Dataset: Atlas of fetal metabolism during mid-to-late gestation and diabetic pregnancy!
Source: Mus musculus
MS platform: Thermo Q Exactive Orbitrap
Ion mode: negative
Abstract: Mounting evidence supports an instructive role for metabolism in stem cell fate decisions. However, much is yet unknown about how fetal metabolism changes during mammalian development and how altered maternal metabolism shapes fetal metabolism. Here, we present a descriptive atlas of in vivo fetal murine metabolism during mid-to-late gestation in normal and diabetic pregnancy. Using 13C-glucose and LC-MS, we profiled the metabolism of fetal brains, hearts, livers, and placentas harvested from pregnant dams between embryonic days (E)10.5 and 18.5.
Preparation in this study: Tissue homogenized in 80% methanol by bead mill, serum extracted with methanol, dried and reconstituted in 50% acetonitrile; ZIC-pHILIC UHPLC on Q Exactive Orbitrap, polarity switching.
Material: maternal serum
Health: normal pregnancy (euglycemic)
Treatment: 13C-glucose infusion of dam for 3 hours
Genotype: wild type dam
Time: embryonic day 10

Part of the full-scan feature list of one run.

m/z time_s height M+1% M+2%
333.994 386 4.0e4 - -
248.059 386 3.9e4 - -
234.004 386 3.7e4 - -
184.952 386 3.7e4 - -
359.097 386 3.3e4 - -
315.983 386 2.7e4 - -
251.002 386 2.7e4 - -
207.050 386 1.9e4 - -
134.959 386 1.7e4 - -
88.002 386 1.6e4 - -
276.054 386 1.6e4 - -
269.211 386 1.4e4 - -
245.007 386 1.3e4 - -
377.141 386 1.3e4 - -
191.055 389 1.5e5 - -
182.896 389 1.3e5 - -
316.980 389 1.2e5 - -
189.001 389 1.1e5 - -
173.081 389 1.0e5 - -
90.970 389 7.4e4 - -
359.047 389 7.4e4 - -
331.052 389 6.1e4 - -
184.934 389 4.0e4 - -
361.062 389 3.9e4 - -
501.081 389 3.9e4 - -
253.018 389 3.2e4 - -
125.899 389 3.1e4 - -
506.077 389 2.4e4 - -
580.996 389 2.3e4 - -
166.060 389 1.3e4 - -
102.054 392 3.8e5 - -
197.021 392 2.0e5 - -
182.937 392 1.5e5 - -
182.956 392 1.0e5 - -
333.067 392 8.0e4 - -
184.932 392 5.1e4 - -
378.108 392 4.7e4 - -
480.003 392 3.7e4 - -
94.969 392 2.9e4 - -
184.968 392 2.6e4 - -
